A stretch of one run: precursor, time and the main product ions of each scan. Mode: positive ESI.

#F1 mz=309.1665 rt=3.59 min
309.171;100%|275.148;38%|293.208;38%|291.115;35%|107.088;33%|307.173;32%|173.101;30%|223.084;29%|275.206;29%|225.126;29%|147.085;27%|101.025;26%|139.114;25%|167.072;24%|171.101;22%|183.096;22%|163.099;22%|198.105;22%|254.133;22%|248.129;21%|291.159;21%|216.087;21%

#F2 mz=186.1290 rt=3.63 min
163.115;100%|164.076;24%|163.095;22%|164.097;19%|157.118;19%|93.039;17%|164.115;15%|163.947;5%

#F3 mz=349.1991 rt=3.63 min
349.198;100%|101.052;14%|151.075;13%|165.082;13%|111.085;12%|293.172;11%|191.155;10%|209.125;10%|245.110;10%|217.143;10%|185.139;10%|230.193;9%|211.133;9%|167.080;9%|179.110;9%|329.139;8%|313.164;8%|244.112;8%|104.100;8%|218.082;8%|314.153;8%|247.213;8%

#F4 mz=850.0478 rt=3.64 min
808.008;100%|809.004;28%|850.056;24%|675.968;14%|810.025;11%|219.133;10%|675.890;10%|543.965;9%|675.935;8%|247.936;7%|807.751;7%|403.223;7%|503.321;7%|238.958;7%|637.215;6%|273.148;6%|846.235;6%|228.159;6%|261.113;6%|359.935;6%|282.015;6%|297.080;6%

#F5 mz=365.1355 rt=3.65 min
249.106;100%|183.105;54%|363.187;47%|195.082;38%|166.087;34%|267.175;34%|165.091;31%|121.031;31%|363.147;30%|349.195;30%|99.045;29%|121.102;28%|150.032;28%|217.090;28%|307.166;28%|113.093;26%|239.056;26%|185.098;26%|184.159;25%|225.143;25%|251.200;25%|310.222;25%

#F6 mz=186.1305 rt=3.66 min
163.118;100%|186.132;82%|95.087;28%|181.120;28%|142.974;24%|169.123;15%|112.041;14%

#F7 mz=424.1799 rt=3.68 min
170.048;100%|253.107;51%|167.132;29%|184.155;22%|254.090;17%|336.158;17%|172.043;16%|254.138;14%|171.051;12%|405.247;12%|275.158;12%|341.136;11%|198.121;10%|249.076;10%|339.162;9%|177.104;9%|154.026;9%|269.093;8%|283.154;8%|293.185;8%|105.030;8%|123.045;8%

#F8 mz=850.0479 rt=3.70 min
808.004;100%|809.012;33%|543.951;19%|411.941;16%|285.073;11%|807.864;10%|395.188;10%|360.164;9%|635.976;8%|184.161;8%|187.069;8%|407.220;8%|353.203;8%|410.202;8%|804.678;8%|179.087;8%|475.250;7%|340.944;7%|675.982;7%|174.129;7%|245.156;7%|237.049;6%

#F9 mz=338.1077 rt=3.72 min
338.109;100%|99.047;19%|223.136;16%|247.112;12%|287.147;12%|302.164;11%|135.047;11%|159.118;11%|292.098;10%|153.086;10%|101.022;10%|217.055;10%|301.174;9%|336.222;9%|183.104;9%|301.139;9%|221.151;8%|163.083;8%|176.089;8%|321.109;8%|167.075;6%|175.115;6%

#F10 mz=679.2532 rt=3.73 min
365.133;100%|337.101;49%|366.142;17%|365.181;12%|338.103;11%|351.211;7%|337.164;7%|337.197;6%|335.179;5%|133.067;5%|363.140;4%|371.139;4%|291.120;4%|269.082;4%|523.251;4%|363.204;4%|677.360;4%|264.879;4%|335.085;4%|305.138;4%|163.044;3%|171.849;3%

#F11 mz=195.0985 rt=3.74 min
195.102;100%|163.034;13%|149.128;12%|117.887;4%

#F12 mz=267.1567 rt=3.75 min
267.154;100%|215.022;23%|251.165;23%|165.096;19%|249.163;18%|189.130;18%|183.048;17%|251.122;17%|265.150;15%|257.046;14%|261.042;14%|247.085;14%|183.065;12%|249.116;12%|183.098;11%|250.206;9%|248.171;8%|221.155;6%|256.166;4%

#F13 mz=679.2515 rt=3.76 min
365.137;100%|337.105;73%|366.139;38%|338.107;25%|365.088;21%|367.141;15%|335.188;15%|339.110;15%|367.217;13%|367.180;12%|351.231;12%|83.054;9%|336.171;9%|365.184;9%|463.141;9%|337.183;9%|147.121;9%|246.090;9%|177.091;9%|363.176;8%|366.210;8%|597.910;8%

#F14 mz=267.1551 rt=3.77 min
267.158;100%|231.143;44%|85.028;36%|114.067;35%|95.048;31%|105.069;30%|251.207;30%|134.092;29%|183.105;28%|190.090;26%|253.079;26%|231.117;25%|249.117;24%|153.103;21%|248.190;20%|221.047;19%|265.171;18%|191.141;16%|168.109;14%|248.110;12%|249.153;12%|251.148;9%

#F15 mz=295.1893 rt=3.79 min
209.106;100%|210.126;63%|151.115;58%|154.097;53%|293.130;53%|276.139;53%|164.043;49%|209.075;48%|257.185;48%|165.103;44%|167.068;41%|121.057;40%|211.175;40%|277.211;40%|278.161;39%|285.125;39%|233.112;38%|249.063;37%|200.167;36%|109.066;35%|194.163;35%|239.096;35%

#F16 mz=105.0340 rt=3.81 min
105.033;100%|95.050;3%

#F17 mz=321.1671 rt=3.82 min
321.171;100%|261.100;24%|305.180;24%|143.115;20%|163.114;17%|259.131;16%|303.212;16%|170.041;16%|285.147;16%|130.089;13%|283.192;13%|195.976;12%|204.071;12%|160.077;12%|165.091;12%|319.151;12%|304.239;11%|177.063;11%|181.087;10%|319.120;10%|245.075;9%|213.039;7%

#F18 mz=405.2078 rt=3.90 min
387.190;100%|227.119;84%|163.073;70%|245.135;40%|199.083;33%|249.109;30%|365.230;28%|105.037;28%|125.102;26%|301.180;25%|164.087;25%|183.083;25%|385.190;23%|183.137;22%|159.126;22%|265.132;21%|389.212;20%|186.146;20%|307.161;20%|257.013;20%|261.090;20%|313.097;20%

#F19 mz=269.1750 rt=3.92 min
269.171;100%|213.076;17%|111.079;14%|210.114;12%|159.108;11%|251.170;11%|233.131;11%|213.150;10%|190.090;10%|250.147;10%|233.230;9%|195.150;9%|134.081;9%|172.111;7%|196.149;7%|163.086;7%|169.062;7%|177.117;6%|252.093;5%|234.152;5%|240.108;4%|214.255;3%

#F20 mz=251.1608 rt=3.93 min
251.160;100%|184.152;28%|135.121;18%|247.075;14%|95.082;13%|165.128;12%|232.146;12%|167.100;12%|207.143;11%|206.036;11%|97.913;11%|195.027;10%|245.949;6%

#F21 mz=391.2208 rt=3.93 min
373.220;100%|217.144;26%|245.130;21%|227.135;17%|231.125;16%|355.216;16%|213.118;13%|389.208;12%|374.210;12%|218.142;9%|183.082;9%|254.122;8%|96.097;8%|209.157;8%|293.218;7%|125.096;7%|329.241;7%|218.112;7%|279.083;7%|291.146;7%|190.122;7%|356.208;6%

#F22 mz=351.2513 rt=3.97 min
349.193;100%|209.031;51%|161.138;37%|336.265;36%|241.163;35%|119.088;33%|243.220;33%|191.105;31%|217.199;31%|335.179;30%|292.126;30%|221.120;29%|313.208;28%|333.219;28%|242.026;27%|277.208;27%|309.087;27%|317.170;27%|257.148;26%|274.060;26%|349.138;26%|121.044;24%

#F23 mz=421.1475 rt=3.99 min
421.147;100%|419.246;22%|109.102;17%|229.147;13%|275.040;12%|305.111;11%|269.176;10%|285.055;9%|159.116;9%|290.106;8%|260.159;8%|167.066;8%|209.052;8%|297.213;8%|223.082;7%|110.073;7%|97.054;7%|191.106;7%|291.028;7%|405.180;7%|247.125;7%|386.220;6%

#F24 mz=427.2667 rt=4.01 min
427.263;100%|425.250;27%|411.126;20%|183.066;20%|246.111;20%|409.207;19%|125.049;17%|153.093;17%|268.137;17%|391.240;16%|105.064;16%|219.142;15%|221.115;15%|305.146;14%|329.086;14%|107.085;13%|149.090;13%|183.093;13%|333.133;13%|379.152;13%|223.161;13%|348.216;13%

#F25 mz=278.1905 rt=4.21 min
233.126;100%|91.056;63%|218.102;62%|261.178;58%|117.070;44%|178.072;42%|137.075;38%|127.067;35%|109.097;34%|219.137;33%|231.203;33%|137.088;32%|185.071;32%|149.096;30%|179.036;29%|191.087;29%|179.087;28%|234.124;28%|219.092;27%|109.067;25%|233.101;25%|105.070;23%

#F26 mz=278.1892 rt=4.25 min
278.186;100%|205.089;32%|233.149;22%|157.086;18%|221.108;16%|174.129;15%|147.079;15%|95.085;14%|91.054;14%|191.078;13%|259.165;13%|181.091;12%|178.070;11%|191.069;9%|187.027;9%|209.156;9%|173.012;8%

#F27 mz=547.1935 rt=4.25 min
337.102;100%|338.103;23%|337.019;14%|338.055;9%|545.294;9%|234.059;9%|339.215;9%|233.074;8%|109.061;8%|91.058;7%|177.114;7%|173.101;7%|235.077;7%|215.131;6%|217.085;6%|529.255;6%|261.115;6%|147.086;6%|163.043;6%|335.204;6%|343.201;6%|353.083;6%

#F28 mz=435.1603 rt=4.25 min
435.158;100%|433.256;16%|235.123;9%|433.178;8%|433.218;6%|415.236;6%|105.072;5%|319.164;5%|108.081;5%|166.031;5%|285.084;4%|245.110;4%|250.150;4%|347.218;4%|367.826;4%|175.112;4%|251.141;4%|295.155;4%|225.076;4%|187.114;4%|165.092;4%|238.095;4%

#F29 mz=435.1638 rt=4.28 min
245.137;100%|227.127;63%|415.231;48%|189.112;20%|246.143;15%|397.219;13%|171.101;12%|416.240;11%|228.130;8%|125.097;8%|97.102;6%|415.156;6%|417.244;5%|433.258;5%|433.225;4%|377.158;4%|190.118;3%

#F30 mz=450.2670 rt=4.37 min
415.240;100%|227.129;94%|139.047;85%|171.104;60%|415.192;58%|433.219;55%|281.143;52%|387.145;48%|169.083;46%|209.126;46%|397.221;44%|189.106;41%|448.222;41%|307.137;40%|360.184;38%|235.085;37%|245.153;37%|271.146;37%|123.119;37%|133.027;37%|333.173;37%|199.094;36%

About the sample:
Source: Homo sapiens
Mass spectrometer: maXis
Extract: 80% methanol
Treatment: decomposition of donor body outdoors
Clinical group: deceased
Material: skin swab
Method: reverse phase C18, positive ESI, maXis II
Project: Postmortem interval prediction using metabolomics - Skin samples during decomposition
